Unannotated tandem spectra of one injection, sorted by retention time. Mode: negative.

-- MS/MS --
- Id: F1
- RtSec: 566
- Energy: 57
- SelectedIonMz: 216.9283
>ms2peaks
78.9591=1000
96.9696=890
198.9186=108

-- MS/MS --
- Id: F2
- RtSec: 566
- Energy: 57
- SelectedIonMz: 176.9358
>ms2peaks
78.9590=1000
158.9254=159
176.9358=153

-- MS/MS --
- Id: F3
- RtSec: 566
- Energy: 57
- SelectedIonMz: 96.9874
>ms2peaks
78.9590=1000

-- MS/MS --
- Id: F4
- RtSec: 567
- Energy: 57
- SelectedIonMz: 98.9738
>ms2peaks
78.9591=316
80.9633=1000
98.9739=167

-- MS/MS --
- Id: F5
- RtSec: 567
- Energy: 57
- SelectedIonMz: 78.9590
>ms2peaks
62.9640=7
78.9590=1000

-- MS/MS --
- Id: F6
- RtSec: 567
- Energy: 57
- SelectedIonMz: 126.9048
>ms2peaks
126.9049=1000
126.9320=17
126.9602=9

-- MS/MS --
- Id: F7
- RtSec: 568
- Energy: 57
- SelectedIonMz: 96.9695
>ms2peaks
78.9590=1000
96.9696=119

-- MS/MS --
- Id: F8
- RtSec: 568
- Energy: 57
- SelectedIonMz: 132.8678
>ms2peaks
56.0601=5
71.0137=10
78.9590=7
104.9144=7
115.0036=17
122.8667=6
132.8678=1000

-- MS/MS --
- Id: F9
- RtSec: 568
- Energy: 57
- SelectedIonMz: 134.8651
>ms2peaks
111.9687=6
115.8409=5
134.8652=1000

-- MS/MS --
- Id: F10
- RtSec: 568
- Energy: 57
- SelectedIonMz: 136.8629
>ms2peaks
93.0346=24
104.9141=16
136.8627=1000

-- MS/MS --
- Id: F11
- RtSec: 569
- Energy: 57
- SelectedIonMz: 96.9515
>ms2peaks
78.9590=1000

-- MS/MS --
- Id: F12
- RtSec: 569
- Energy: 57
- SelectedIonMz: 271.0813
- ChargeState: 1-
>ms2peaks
78.9590=612
96.9696=1000

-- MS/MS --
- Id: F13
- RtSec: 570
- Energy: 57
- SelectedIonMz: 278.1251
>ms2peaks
78.9590=829
90.9097=30
96.9696=1000
268.2309=32

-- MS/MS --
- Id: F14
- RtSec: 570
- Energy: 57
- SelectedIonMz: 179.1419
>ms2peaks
78.9591=165
80.9632=87
137.1201=1000
138.1264=891
163.1209=47
179.1417=140

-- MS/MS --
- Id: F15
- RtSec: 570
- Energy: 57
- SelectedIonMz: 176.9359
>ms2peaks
78.9591=1000
158.9253=156
176.9358=155

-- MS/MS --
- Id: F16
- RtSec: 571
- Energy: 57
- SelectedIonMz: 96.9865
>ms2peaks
78.9591=1000

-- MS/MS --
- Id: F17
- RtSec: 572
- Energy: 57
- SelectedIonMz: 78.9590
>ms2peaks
62.9640=6
78.9591=1000

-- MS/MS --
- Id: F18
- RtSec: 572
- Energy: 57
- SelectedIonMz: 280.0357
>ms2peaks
78.9591=1000
96.9696=911

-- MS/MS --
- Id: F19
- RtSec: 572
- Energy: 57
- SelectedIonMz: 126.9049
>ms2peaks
55.0833=9
126.9049=1000

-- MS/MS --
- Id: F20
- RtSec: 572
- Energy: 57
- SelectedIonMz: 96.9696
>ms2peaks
78.9591=1000
96.9696=117

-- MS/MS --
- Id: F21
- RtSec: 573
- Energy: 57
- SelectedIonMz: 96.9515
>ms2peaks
78.9590=1000

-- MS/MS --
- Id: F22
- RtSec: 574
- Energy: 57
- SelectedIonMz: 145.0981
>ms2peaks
52.3795=205
53.4096=216
53.6337=216
67.2998=194
77.9044=234
84.5409=202
88.7697=199
91.5233=272
95.2999=236
97.3899=256
119.7076=201
145.0978=1000

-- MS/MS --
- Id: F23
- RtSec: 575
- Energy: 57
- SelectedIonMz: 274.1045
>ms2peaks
78.9591=1000
110.9853=264
111.9886=48
128.0353=43
145.0615=35
242.0152=65

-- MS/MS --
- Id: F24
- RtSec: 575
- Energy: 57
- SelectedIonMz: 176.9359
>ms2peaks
78.9591=1000
158.9254=183
176.9359=156

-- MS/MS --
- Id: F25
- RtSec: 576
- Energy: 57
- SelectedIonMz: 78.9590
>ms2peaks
62.9641=7
78.9591=1000

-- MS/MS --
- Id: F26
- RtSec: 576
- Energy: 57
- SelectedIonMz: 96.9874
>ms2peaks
78.9590=1000

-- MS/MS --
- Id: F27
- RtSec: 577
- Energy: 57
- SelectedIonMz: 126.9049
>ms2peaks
126.8761=14
126.9049=1000
126.9287=19
127.1531=10

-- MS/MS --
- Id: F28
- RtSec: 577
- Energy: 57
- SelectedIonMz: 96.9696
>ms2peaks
78.9590=1000
96.9696=132

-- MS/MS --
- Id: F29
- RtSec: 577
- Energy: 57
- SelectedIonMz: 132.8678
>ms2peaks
71.0139=59
96.9696=18
115.0036=85
132.8679=1000

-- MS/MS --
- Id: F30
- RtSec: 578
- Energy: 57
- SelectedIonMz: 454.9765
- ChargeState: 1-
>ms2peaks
69.0469=38
78.9590=1000
96.9697=155
104.9271=46
138.9805=61
235.2718=42
259.0222=721
356.9983=62
357.1075=56

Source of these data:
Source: Homo sapiens
Mass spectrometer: Thermo Q Exactive HF hybrid Orbitrap
Treatment: mock infection (DMEM only)
Strain: A549
Material: A549 cells
Time: 4 days
Run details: genotype: Human
Title: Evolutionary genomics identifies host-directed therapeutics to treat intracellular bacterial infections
